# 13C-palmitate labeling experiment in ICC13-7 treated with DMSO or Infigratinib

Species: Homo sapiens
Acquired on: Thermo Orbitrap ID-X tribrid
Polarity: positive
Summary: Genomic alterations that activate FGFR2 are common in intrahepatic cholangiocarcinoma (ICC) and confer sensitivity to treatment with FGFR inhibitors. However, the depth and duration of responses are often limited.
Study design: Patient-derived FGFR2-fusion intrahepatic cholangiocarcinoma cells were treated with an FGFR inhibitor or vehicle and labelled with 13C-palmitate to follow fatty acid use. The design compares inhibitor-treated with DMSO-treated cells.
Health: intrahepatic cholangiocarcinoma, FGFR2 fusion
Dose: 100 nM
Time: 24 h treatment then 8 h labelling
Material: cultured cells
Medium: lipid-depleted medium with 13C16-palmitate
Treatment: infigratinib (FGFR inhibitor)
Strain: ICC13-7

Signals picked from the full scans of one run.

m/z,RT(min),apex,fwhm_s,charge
409.088,13.76,4.3e3,39,-
420.153,13.76,4.1e3,19,-
422.004,13.76,3.6e3,19,-
430.068,13.76,3.6e3,33,-
403.993,13.76,3.6e3,19,-
433.065,13.76,3.5e3,34,-
401.262,13.76,3.3e3,52,-
438.001,13.76,3.1e3,34,-
421.063,13.76,2.5e3,24,-
400.154,13.76,2.3e3,34,-
429.017,13.76,2.2e3,39,-
403.233,13.76,1.4e3,67,-
307.091,13.76,5.8e2,19,-
430.053,13.84,4.4e4,19,-
402.084,13.84,2.6e4,24,1
400.092,13.84,2.5e4,19,-
422.074,13.84,2.1e4,19,-
424.055,13.84,1.3e4,19,-
418.155,13.84,1.3e4,29,-
403.014,13.84,1.3e4,19,-
432.170,13.84,1.2e4,29,-
436.070,13.84,1.1e4,19,-
412.043,13.84,1.0e4,19,-
426.144,13.84,5.7e3,14,-
438.110,13.84,5.6e3,39,-
429.157,13.84,4.5e3,29,-
423.166,13.84,4.2e3,39,-
415.161,13.84,3.4e3,24,-
412.005,13.84,3.4e3,29,-
406.045,13.84,3.3e3,24,-
409.112,13.84,3.2e3,23,-
403.161,13.84,3.1e3,15,-
408.101,13.84,2.9e3,38,-
424.145,13.84,2.6e3,38,-
436.121,13.84,2.6e3,43,-
399.081,13.84,1.8e3,33,-
403.218,13.84,1.5e3,30,-
400.148,13.92,2.4e4,24,1
439.047,13.92,1.6e4,15,-
421.150,13.92,9.1e3,29,-
423.059,13.92,7.4e3,29,-
429.011,13.92,6.0e3,19,-
425.184,13.92,5.2e3,25,-
400.051,13.92,3.1e3,40,-
426.136,13.92,2.7e3,34,-
431.088,13.92,2.6e3,62,-
423.157,13.92,2.2e3,29,-
433.085,13.92,1.7e3,62,-
424.138,14.00,7.7e4,20,-
405.101,14.00,1.8e4,34,-
427.149,14.00,1.1e4,20,-
438.172,14.00,3.8e3,29,1
402.015,14.00,3.3e3,39,-
421.057,14.00,2.7e3,83,-
405.162,14.00,2.4e3,38,-
400.639,14.09,3.1e4,20,2
401.643,14.09,1.8e4,20,2
432.013,14.09,8.3e3,30,1
400.137,14.09,7.1e3,34,-
409.988,14.09,6.6e3,45,-
412.085,14.09,6.3e3,25,1
411.103,14.09,4.4e3,35,-
403.148,14.09,4.2e3,25,-
418.204,14.09,3.9e3,35,-
414.090,14.09,2.9e3,53,-
432.949,14.09,2.8e3,25,-
409.189,14.09,1.5e3,20,-
370.161,14.09,9.2e2,25,-
428.086,14.17,5.3e3,25,-
439.676,14.17,4.6e3,30,-
410.123,14.17,4.2e3,35,-
437.952,14.17,2.1e3,25,-
407.097,14.17,1.9e3,25,-
427.167,14.17,1.9e3,35,-
404.025,14.25,1.0e4,15,-
437.717,14.25,2.5e3,30,-
408.992,14.25,2.4e3,35,-
421.111,14.25,2.1e3,45,-
369.113,14.25,1.8e3,35,-
439.199,14.25,1.6e3,40,-
422.913,14.25,1.5e3,40,-
412.168,14.34,4.0e4,54,-
422.123,14.34,1.2e4,25,-
419.150,14.34,1.1e4,40,-
377.143,14.34,8.6e3,65,-
404.112,14.34,7.7e3,25,-
418.210,14.34,5.1e3,55,-
424.130,14.34,3.1e3,77,1
424.018,14.34,2.3e3,20,-
413.266,14.34,2.1e3,30,-
433.155,14.34,1.8e3,30,-
405.010,14.51,1.9e6,20,1
422.036,14.51,2.5e5,20,1
428.164,14.51,1.3e4,64,-
406.007,14.51,1.1e4,15,-
406.019,14.51,8.6e3,20,-
430.198,14.51,8.2e3,45,-
409.186,14.51,5.8e3,20,-
408.107,14.51,3.9e3,30,-
307.033,14.51,2.2e3,25,-
438.156,14.51,1.5e3,35,-
415.117,14.51,1.5e3,40,-
426.991,14.59,4.1e4,25,-
438.118,14.59,9.9e3,20,-
431.006,14.59,9.4e3,15,-
400.350,14.59,1.7e3,50,-
412.129,14.59,1.7e3,50,-
274.972,14.59,1.6e3,25,-
292.982,14.59,9.8e2,20,-
405.162,14.67,3.3e4,20,1
